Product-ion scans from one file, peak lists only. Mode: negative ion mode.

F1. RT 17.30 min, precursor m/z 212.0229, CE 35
<peaks>
132.0266 [24]
80.9036 [100]
80.0797 [6]
79.9889 [4]
</peaks>

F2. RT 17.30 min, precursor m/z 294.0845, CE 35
<peaks>
198.0041 [100]
</peaks>

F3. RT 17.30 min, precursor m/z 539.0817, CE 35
<peaks>
521.2387 [18]
519.0747 [46]
504.0571 [22]
503.0525 [22]
502.0620 [14]
494.0546 [10]
479.0600 [45]
471.1863 [11]
459.0784 [9]
442.1172 [25]
441.1137 [100]
423.0229 [18]
396.7867 [12]
364.1800 [12]
363.0491 [73]
316.9556 [68]
294.9736 [58]
219.8447 [20]
214.9237 [37]
212.9445 [44]
200.9445 [72]
187.0064 [22]
</peaks>

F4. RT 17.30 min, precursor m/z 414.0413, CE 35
<peaks>
369.1065 [15]
368.0990 [20]
345.1852 [6]
295.0838 [12]
294.0804 [100]
</peaks>

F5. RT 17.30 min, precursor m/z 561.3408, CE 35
<peaks>
347.9466 [19]
270.1774 [10]
269.1735 [100]
251.1615 [5]
</peaks>

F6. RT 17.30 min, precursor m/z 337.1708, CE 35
<peaks>
270.1803 [11]
269.1763 [100]
</peaks>

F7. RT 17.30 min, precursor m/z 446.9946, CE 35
<peaks>
212.9470 [8]
212.0135 [100]
</peaks>

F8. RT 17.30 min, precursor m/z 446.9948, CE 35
<peaks>
211.9306 [100]
</peaks>

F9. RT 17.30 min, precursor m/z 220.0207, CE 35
<peaks>
213.0259 [5]
212.0221 [64]
96.9689 [100]
80.9725 [9]
79.9646 [55]
</peaks>

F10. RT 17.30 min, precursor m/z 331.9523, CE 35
<peaks>
285.9256 [6]
213.0053 [8]
212.0018 [100]
</peaks>

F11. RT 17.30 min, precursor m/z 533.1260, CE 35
<peaks>
487.1192 [9]
473.0435 [9]
466.1408 [17]
465.1374 [100]
397.1500 [16]
357.0936 [10]
357.0321 [16]
310.9386 [7]
208.9071 [4]
206.9279 [17]
</peaks>

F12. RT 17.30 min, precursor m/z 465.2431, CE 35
<peaks>
447.2304 [28]
403.2366 [8]
290.1982 [11]
289.1947 [100]
271.1826 [25]
263.1092 [5]
227.1886 [6]
212.0242 [9]
175.0431 [4]
</peaks>

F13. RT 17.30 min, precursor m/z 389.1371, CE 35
<peaks>
371.1255 [8]
353.1084 [4]
352.1065 [8]
343.1068 [17]
310.1015 [19]
270.1800 [12]
269.1763 [100]
</peaks>

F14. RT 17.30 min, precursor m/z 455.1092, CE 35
<peaks>
419.1314 [7]
411.9746 [4]
398.1529 [5]
397.1497 [34]
309.0433 [6]
280.0798 [10]
279.0765 [100]
232.9830 [27]
232.8740 [17]
175.0244 [8]
</peaks>

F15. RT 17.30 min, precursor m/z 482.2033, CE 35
<peaks>
213.0230 [7]
212.0192 [100]
</peaks>

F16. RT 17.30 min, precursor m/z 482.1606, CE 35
<peaks>
437.0586 [9]
266.9940 [4]
213.0052 [7]
212.0016 [100]
</peaks>

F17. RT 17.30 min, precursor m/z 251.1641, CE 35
<peaks>
128.0665 [5]
128.0472 [4]
127.0630 [100]
109.0507 [4]
</peaks>

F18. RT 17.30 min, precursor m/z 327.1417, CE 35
<peaks>
270.1807 [11]
269.1770 [100]
</peaks>

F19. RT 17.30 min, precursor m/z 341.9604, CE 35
<peaks>
296.9573 [9]
295.9542 [100]
263.0821 [12]
261.0664 [11]
212.0017 [18]
210.9939 [16]
</peaks>

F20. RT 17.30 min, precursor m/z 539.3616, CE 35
<peaks>
287.8609 [6]
270.8567 [8]
270.1820 [10]
269.1784 [100]
212.0247 [5]
</peaks>

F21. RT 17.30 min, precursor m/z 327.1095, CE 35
<peaks>
270.1538 [12]
269.1503 [100]
</peaks>

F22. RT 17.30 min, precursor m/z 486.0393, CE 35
<peaks>
451.0664 [10]
450.0623 [44]
441.1143 [9]
427.9964 [11]
398.0224 [5]
370.0272 [9]
345.1553 [21]
312.0217 [6]
309.1343 [5]
264.9204 [14]
263.9128 [100]
234.9100 [13]
227.9360 [13]
219.9229 [21]
193.9072 [9]
176.9044 [47]
173.9173 [8]
161.9174 [5]
</peaks>

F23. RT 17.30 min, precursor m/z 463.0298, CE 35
<peaks>
427.0837 [8]
365.9203 [11]
365.0526 [9]
343.0686 [32]
331.9797 [10]
331.9500 [30]
285.0885 [14]
268.9856 [6]
267.9822 [85]
264.1081 [13]
263.1045 [100]
252.0156 [6]
245.0924 [4]
235.1070 [28]
234.0034 [5]
228.0157 [11]
217.0947 [10]
216.9269 [43]
213.0227 [5]
212.0194 [92]
199.9226 [9]
198.9148 [6]
</peaks>

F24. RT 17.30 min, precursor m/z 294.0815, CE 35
<peaks>
199.0435 [6]
198.0393 [100]
</peaks>

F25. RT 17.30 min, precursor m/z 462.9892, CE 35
<peaks>
427.0463 [6]
418.0498 [6]
416.9812 [6]
365.8885 [6]
365.0206 [9]
343.0387 [27]
331.9508 [8]
331.9212 [36]
285.0638 [14]
268.9624 [6]
267.9592 [100]
264.0854 [12]
263.0820 [99]
251.9941 [6]
235.0870 [31]
227.9964 [9]
217.0763 [10]
216.9087 [41]
213.0047 [6]
212.0016 [95]
199.9059 [9]
198.8979 [6]
</peaks>

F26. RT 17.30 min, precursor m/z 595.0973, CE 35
<peaks>
550.0931 [9]
549.9873 [8]
549.0905 [86]
527.1090 [9]
526.8828 [26]
526.8064 [29]
526.7447 [10]
503.0838 [20]
497.0386 [8]
490.0730 [15]
489.0690 [100]
445.0794 [32]
441.0845 [9]
433.0789 [20]
419.1332 [31]
419.0329 [34]
415.0687 [11]
374.0615 [6]
373.0588 [52]
284.9537 [11]
240.9640 [28]
187.0066 [9]
</peaks>

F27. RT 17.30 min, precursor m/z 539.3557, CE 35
<peaks>
287.8552 [8]
270.8509 [9]
270.1764 [10]
269.1727 [100]
212.0188 [5]
</peaks>

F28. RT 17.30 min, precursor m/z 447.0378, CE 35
<peaks>
211.9831 [100]
</peaks>

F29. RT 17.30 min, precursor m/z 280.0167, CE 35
<peaks>
213.0261 [8]
212.0222 [100]
</peaks>

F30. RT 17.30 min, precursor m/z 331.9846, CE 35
<peaks>
211.9634 [100]
</peaks>

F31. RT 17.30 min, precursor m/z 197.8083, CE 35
<peaks>
150.0557 [24]
134.0608 [100]
</peaks>

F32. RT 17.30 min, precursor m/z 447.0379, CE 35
<peaks>
211.9938 [100]
</peaks>

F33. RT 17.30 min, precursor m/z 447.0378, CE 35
<peaks>
211.9683 [100]
</peaks>

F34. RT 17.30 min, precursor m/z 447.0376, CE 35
<peaks>
212.0128 [100]
</peaks>

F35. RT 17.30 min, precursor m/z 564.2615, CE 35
<peaks>
483.8779 [4]
445.0151 [25]
271.9791 [4]
271.1776 [7]
270.1754 [19]
269.1718 [100]
212.0179 [8]
</peaks>

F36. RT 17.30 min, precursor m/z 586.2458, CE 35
<peaks>
505.8623 [4]
295.0819 [9]
294.0785 [100]
269.1715 [28]
212.0177 [4]
198.0371 [17]
</peaks>

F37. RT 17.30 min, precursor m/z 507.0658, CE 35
<peaks>
446.9934 [5]
426.9918 [9]
213.9970 [10]
213.0052 [10]
212.0017 [100]
</peaks>

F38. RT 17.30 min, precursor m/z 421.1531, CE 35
<peaks>
404.0438 [5]
403.1399 [12]
403.0634 [19]
402.2137 [15]
377.1991 [7]
377.0774 [5]
376.1956 [26]
375.9499 [8]
353.1353 [14]
279.9476 [18]
246.1078 [13]
245.1042 [100]
175.0404 [52]
123.0558 [6]
113.0341 [16]
</peaks>

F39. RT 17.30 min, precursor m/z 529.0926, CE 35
<peaks>
294.0790 [11]
213.0220 [6]
212.0181 [100]
</peaks>

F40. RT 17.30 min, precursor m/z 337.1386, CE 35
<peaks>
270.0648 [19]
269.0950 [100]
</peaks>

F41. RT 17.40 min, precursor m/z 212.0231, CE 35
<peaks>
132.0208 [21]
80.8925 [100]
79.9566 [23]
</peaks>

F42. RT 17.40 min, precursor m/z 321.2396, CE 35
<peaks>
303.2265 [10]
285.9547 [7]
285.9392 [5]
278.2485 [15]
277.9846 [5]
277.2450 [100]
276.9243 [19]
276.2328 [11]
275.2292 [80]
273.2129 [7]
263.1302 [12]
259.2331 [5]
257.2169 [18]
212.0238 [10]
174.9741 [8]
164.8531 [6]
</peaks>

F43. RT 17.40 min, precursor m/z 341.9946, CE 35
<peaks>
296.9875 [9]
295.9841 [100]
263.1090 [41]
261.0929 [35]
245.0968 [6]
212.0240 [48]
211.0160 [47]
</peaks>

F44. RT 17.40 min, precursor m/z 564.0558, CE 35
<peaks>
519.0784 [6]
519.0515 [5]
518.1350 [6]
518.0517 [7]
518.0154 [14]
497.0648 [17]
496.2270 [5]
496.0669 [100]
495.7850 [8]
495.2231 [17]
445.0801 [8]
427.8572 [6]
387.1784 [7]
319.1915 [7]
187.0063 [6]
</peaks>

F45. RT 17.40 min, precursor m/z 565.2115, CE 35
<peaks>
547.0510 [7]
529.9893 [8]
520.0816 [4]
519.0836 [17]
519.0173 [5]
497.2397 [5]
497.0992 [11]
497.0699 [13]
486.0394 [6]
446.0843 [5]
445.0797 [22]
218.8672 [4]
188.0095 [4]
187.0066 [100]
</peaks>

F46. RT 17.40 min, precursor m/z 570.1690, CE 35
<peaks>
534.0974 [6]
525.0326 [16]
502.8607 [5]
501.8791 [7]
501.8003 [8]
472.7726 [8]
449.2041 [6]
433.0122 [8]
394.2241 [6]
383.1033 [7]
316.9651 [5]
299.8896 [5]
187.0066 [100]
</peaks>

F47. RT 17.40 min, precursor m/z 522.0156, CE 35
<peaks>
487.0413 [19]
486.0379 [100]
</peaks>

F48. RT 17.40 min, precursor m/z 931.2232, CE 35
<peaks>
886.1658 [6]
756.1937 [7]
755.1888 [48]
709.0968 [22]
580.1621 [5]
579.1570 [29]
551.0749 [5]
548.0291 [6]
534.0695 [14]
533.0643 [100]
532.9173 [8]
486.9716 [5]
474.0465 [4]
473.0428 [29]
357.0323 [37]
328.9499 [4]
298.9896 [5]
</peaks>

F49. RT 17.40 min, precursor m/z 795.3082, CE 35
<peaks>
574.0977 [100]
458.0873 [5]
450.0610 [15]
398.1529 [8]
397.1495 [64]
396.7870 [6]
345.1548 [4]
</peaks>

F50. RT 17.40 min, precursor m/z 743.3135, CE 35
<peaks>
683.0382 [4]
607.1459 [4]
574.0978 [78]
567.0275 [6]
533.0640 [6]
500.0975 [10]
458.0870 [13]
418.9031 [7]
416.0764 [5]
404.9236 [7]
399.0738 [18]
398.1531 [13]
397.1495 [100]
396.7871 [15]
346.1582 [4]
345.1548 [36]
</peaks>

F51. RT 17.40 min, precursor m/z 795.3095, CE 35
<peaks>
574.0986 [48]
398.1536 [13]
397.1501 [100]
396.7876 [10]
</peaks>

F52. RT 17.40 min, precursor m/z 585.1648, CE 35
<peaks>
567.1067 [5]
540.0320 [18]
518.0140 [33]
506.1234 [96]
479.0663 [6]
479.0306 [16]
478.0228 [13]
466.1072 [7]
465.1038 [47]
464.8520 [5]
422.1021 [5]
396.7873 [9]
238.8910 [5]
216.9089 [36]
188.0097 [5]
187.0066 [100]
</peaks>

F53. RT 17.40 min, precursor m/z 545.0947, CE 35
<peaks>
469.2083 [6]
450.0612 [5]
448.1297 [16]
447.1264 [100]
426.1483 [5]
425.1806 [11]
425.1446 [28]
369.0274 [6]
323.9056 [6]
322.9210 [15]
</peaks>

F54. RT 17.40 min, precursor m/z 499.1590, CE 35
<peaks>
324.1292 [15]
323.1259 [100]
</peaks>

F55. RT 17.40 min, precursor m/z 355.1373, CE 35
<peaks>
336.1281 [5]
318.9410 [6]
257.1066 [7]
213.0262 [9]
212.0220 [7]
180.0920 [5]
179.0885 [55]
175.0415 [62]
164.0636 [12]
160.8575 [6]
113.0352 [100]
95.0229 [7]
</peaks>

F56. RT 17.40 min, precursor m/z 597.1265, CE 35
<peaks>
478.1792 [18]
477.1758 [100]
</peaks>

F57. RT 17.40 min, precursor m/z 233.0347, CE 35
<peaks>
218.0094 [19]
154.0733 [7]
153.0698 [100]
138.0449 [7]
79.9645 [18]
</peaks>

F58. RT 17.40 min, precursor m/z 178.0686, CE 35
<peaks>
134.0446 [100]
</peaks>

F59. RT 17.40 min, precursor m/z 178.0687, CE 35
<peaks>
134.0659 [100]
</peaks>

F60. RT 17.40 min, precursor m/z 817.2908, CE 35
<peaks>
642.2606 [20]
641.2570 [100]
595.1635 [24]
466.2284 [5]
465.2252 [30]
437.1422 [6]
419.1317 [23]
398.1531 [5]
397.1498 [43]
</peaks>

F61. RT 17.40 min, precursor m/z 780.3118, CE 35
<peaks>
744.2293 [6]
735.2806 [7]
721.2386 [7]
719.9849 [4]
713.2986 [87]
661.2162 [11]
605.2249 [29]
587.2164 [7]
571.1159 [7]
559.1339 [8]
557.8809 [5]
496.0331 [36]
494.7546 [5]
483.8801 [21]
457.1015 [21]
455.1224 [6]
398.1531 [12]
397.1495 [100]
383.1310 [5]
383.1015 [12]
382.1534 [7]
345.1548 [10]
</peaks>

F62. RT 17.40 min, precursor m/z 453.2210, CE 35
<peaks>
436.2115 [7]
435.2077 [47]
409.0776 [9]
407.1047 [30]
406.9470 [9]
391.2142 [29]
385.2241 [33]
385.1883 [6]
384.9124 [8]
358.0739 [11]
333.9796 [13]
332.9876 [16]
331.9843 [9]
322.8533 [19]
278.1758 [14]
277.1722 [100]
277.0996 [8]
276.1644 [8]
234.1818 [8]
233.1783 [59]
212.0238 [7]
175.0429 [34]
</peaks>

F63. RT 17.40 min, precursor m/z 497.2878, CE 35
<peaks>
322.2426 [16]
321.2389 [100]
193.0554 [7]
</peaks>
